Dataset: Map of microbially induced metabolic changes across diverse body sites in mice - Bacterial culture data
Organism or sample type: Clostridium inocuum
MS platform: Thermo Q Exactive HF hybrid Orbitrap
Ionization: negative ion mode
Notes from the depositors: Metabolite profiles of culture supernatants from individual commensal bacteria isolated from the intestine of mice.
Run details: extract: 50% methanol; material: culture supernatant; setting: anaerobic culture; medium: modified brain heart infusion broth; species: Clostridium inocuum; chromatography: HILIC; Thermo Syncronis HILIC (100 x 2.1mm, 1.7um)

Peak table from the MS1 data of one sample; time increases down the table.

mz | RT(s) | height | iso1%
130.229 | 283 | 1.5e4 | -
129.975 | 283 | 1.2e4 | -
293.141 | 284 | 9.1e4 | -
310.996 | 284 | 8.8e4 | 18
375.129 | 284 | 7.1e4 | -
228.986 | 284 | 5.5e4 | -
225.965 | 284 | 4.1e4 | -
180.878 | 284 | 3.1e4 | -
364.036 | 284 | 2.9e4 | -
96.960 | 284 | 2.7e4 | -
444.033 | 284 | 2.6e4 | -
257.153 | 284 | 2.2e4 | -
144.029 | 284 | 2.2e4 | -
233.935 | 284 | 2.1e4 | -
169.958 | 284 | 2.1e4 | -
356.145 | 284 | 2.0e4 | -
227.066 | 284 | 1.9e4 | -
442.171 | 284 | 1.8e4 | -
154.998 | 284 | 1.8e4 | -
328.150 | 284 | 1.4e4 | -
170.045 | 284 | 1.1e4 | -
245.061 | 284 | 1.0e5 | 12
128.023 | 284 | 8.7e4 | 10
213.123 | 284 | 6.7e4 | -
265.110 | 284 | 5.8e4 | -
373.991 | 284 | 5.5e4 | -
267.952 | 284 | 3.9e4 | -
128.386 | 284 | 2.6e4 | -
130.050 | 284 | 1.9e4 | -
348.969 | 284 | 1.8e4 | -
151.947 | 284 | 1.8e4 | -
281.065 | 284 | 1.6e4 | -
257.982 | 284 | 1.4e4 | -
385.160 | 284 | 1.1e4 | -
356.108 | 284 | 1.1e4 | -
137.022 | 285 | 2.1e4 | -
340.077 | 285 | 1.7e4 | -
93.009 | 285 | 1.5e4 | -
176.997 | 285 | 1.3e4 | -
428.105 | 285 | 1.2e4 | -
305.113 | 285 | 1.1e4 | -
71.014 | 286 | 4.8e4 | -
129.055 | 286 | 4.0e4 | -
199.108 | 286 | 1.8e4 | -
124.954 | 286 | 1.8e4 | -
180.052 | 286 | 1.1e4 | -
606.319 | 286 | 1.5e4 | -
233.971 | 286 | 1.5e4 | -
257.154 | 286 | 1.1e4 | -
185.993 | 287 | 8.7e4 | -
135.044 | 287 | 5.0e4 | -
261.958 | 287 | 2.6e4 | -
245.113 | 287 | 2.1e4 | -
129.019 | 287 | 1.8e4 | -
288.088 | 287 | 1.3e4 | -
59.996 | 287 | 1.2e4 | -
425.239 | 287 | 9.0e4 | 23
346.972 | 287 | 4.7e4 | -
128.023 | 287 | 4.1e4 | -
197.042 | 287 | 3.0e4 | -
295.946 | 287 | 2.9e4 | -
312.975 | 287 | 2.0e4 | -
128.020 | 287 | 1.9e4 | -
552.196 | 287 | 1.5e4 | -
244.949 | 287 | 1.4e4 | -
316.150 | 287 | 1.3e4 | -
94.004 | 287 | 1.1e4 | -
130.050 | 287 | 1.1e4 | -
400.159 | 287 | 1.1e4 | -
105.960 | 288 | 9.5e4 | -
227.103 | 288 | 6.7e4 | -
256.118 | 288 | 6.4e4 | -
211.996 | 288 | 4.0e4 | -
165.990 | 288 | 2.4e4 | -
217.930 | 288 | 2.0e4 | -
128.423 | 288 | 1.8e4 | -
280.925 | 288 | 1.7e4 | -
375.991 | 288 | 1.4e4 | -
345.112 | 288 | 1.4e4 | -
359.001 | 288 | 1.4e4 | -
378.983 | 288 | 1.3e4 | -
291.875 | 288 | 1.3e4 | -
380.712 | 288 | 1.2e4 | -
253.907 | 288 | 1.2e4 | -
201.967 | 288 | 1.1e4 | -
345.129 | 288 | 9.7e3 | -
338.171 | 289 | 6.0e4 | 20
314.098 | 289 | 2.1e4 | -
373.123 | 289 | 1.9e4 | -
386.056 | 289 | 1.6e4 | -
467.212 | 289 | 1.4e4 | -
401.166 | 289 | 1.1e4 | -
381.084 | 289 | 1.1e4 | -
211.071 | 289 | 1.0e4 | -
273.964 | 289 | 9.4e4 | -
235.032 | 289 | 7.7e4 | -
185.056 | 289 | 7.0e4 | -
292.870 | 289 | 6.3e4 | -
112.971 | 289 | 1.9e4 | -
161.913 | 289 | 1.7e4 | -
97.931 | 289 | 1.6e4 | -
256.022 | 289 | 1.2e4 | -
272.956 | 289 | 1.2e4 | -
128.061 | 290 | 6.5e4 | -
273.071 | 290 | 1.1e4 | -
257.121 | 290 | 1.1e4 | -
61.979 | 291 | 3.3e4 | -
144.991 | 291 | 2.2e4 | -
307.944 | 291 | 1.1e4 | -
168.986 | 291 | 9.8e3 | -
347.093 | 292 | 9.4e4 | -
128.062 | 292 | 8.7e4 | -
222.829 | 292 | 5.4e4 | -
130.014 | 292 | 4.6e4 | -
224.826 | 292 | 4.0e4 | -
100.925 | 292 | 3.5e4 | -
184.072 | 292 | 2.7e4 | -
290.954 | 292 | 2.4e4 | -
248.921 | 292 | 2.2e4 | -
308.076 | 292 | 1.7e4 | -
278.069 | 292 | 1.6e4 | -
243.134 | 292 | 1.5e4 | -
228.098 | 292 | 1.4e4 | -
273.985 | 292 | 1.2e4 | -
357.140 | 292 | 1.0e4 | -
101.980 | 292 | 3.6e4 | -
89.008 | 292 | 3.0e4 | -
271.985 | 292 | 2.6e4 | -
207.918 | 292 | 2.4e4 | -
169.025 | 292 | 2.2e4 | -
129.975 | 292 | 2.0e4 | -
311.882 | 292 | 1.9e4 | -
231.955 | 292 | 1.7e4 | -
328.150 | 292 | 1.5e4 | -
226.823 | 292 | 1.5e4 | -
119.946 | 292 | 1.3e4 | -
293.113 | 292 | 1.1e4 | -
246.949 | 292 | 1.1e4 | -
273.108 | 292 | 1.0e4 | -
344.108 | 293 | 5.6e4 | -
244.849 | 293 | 5.3e4 | -
246.846 | 293 | 4.8e4 | -
369.114 | 293 | 4.2e4 | 15
229.959 | 293 | 3.8e4 | -
222.810 | 293 | 2.6e4 | -
187.990 | 293 | 2.5e4 | -
387.139 | 293 | 2.1e4 | -
248.843 | 293 | 1.7e4 | -
264.009 | 293 | 1.6e4 | -
267.856 | 293 | 1.4e4 | -
317.990 | 293 | 1.3e4 | -
289.742 | 293 | 1.3e4 | -
287.745 | 293 | 1.2e4 | -
300.043 | 293 | 1.0e4 | -
185.970 | 293 | 1.0e4 | -
218.816 | 294 | 9.5e4 | -
193.815 | 294 | 4.0e4 | -
366.090 | 294 | 2.4e4 | -
185.949 | 294 | 2.4e4 | -
174.001 | 294 | 2.2e4 | -
332.112 | 294 | 2.2e4 | -
286.880 | 294 | 1.5e4 | -
278.062 | 294 | 1.1e4 | -
220.813 | 294 | 9.1e4 | -
68.995 | 294 | 1.3e4 | -
149.027 | 294 | 1.0e4 | -
201.801 | 295 | 7.7e4 | -
197.056 | 295 | 2.4e4 | -
172.946 | 295 | 9.8e3 | -
160.007 | 296 | 2.4e4 | -
222.810 | 296 | 2.1e4 | -
300.082 | 296 | 1.8e4 | -
322.064 | 296 | 1.4e4 | -
313.879 | 296 | 1.2e4 | -
128.008 | 296 | 7.8e4 | -
187.072 | 296 | 2.9e4 | -
125.046 | 296 | 2.8e4 | -
185.949 | 296 | 2.4e4 | -
127.051 | 296 | 1.9e4 | -
285.144 | 296 | 1.5e4 | -
283.053 | 297 | 2.2e4 | -
108.935 | 297 | 1.6e4 | -
305.069 | 298 | 6.9e4 | 16
271.129 | 298 | 4.1e4 | 11
374.129 | 298 | 1.9e4 | -
206.001 | 298 | 1.1e4 | -
246.097 | 298 | 1.0e4 | -
297.069 | 298 | 9.4e4 | 10
244.062 | 298 | 7.1e4 | 10
300.988 | 298 | 5.5e4 | 8
104.035 | 298 | 5.3e4 | -
431.150 | 298 | 4.5e4 | 16
142.050 | 298 | 4.3e4 | -
258.058 | 298 | 3.8e4 | -
231.022 | 298 | 3.7e4 | -
157.870 | 298 | 3.1e4 | -
308.883 | 298 | 2.8e4 | -
286.972 | 298 | 2.2e4 | -
306.886 | 298 | 2.2e4 | -
243.066 | 298 | 2.0e4 | -
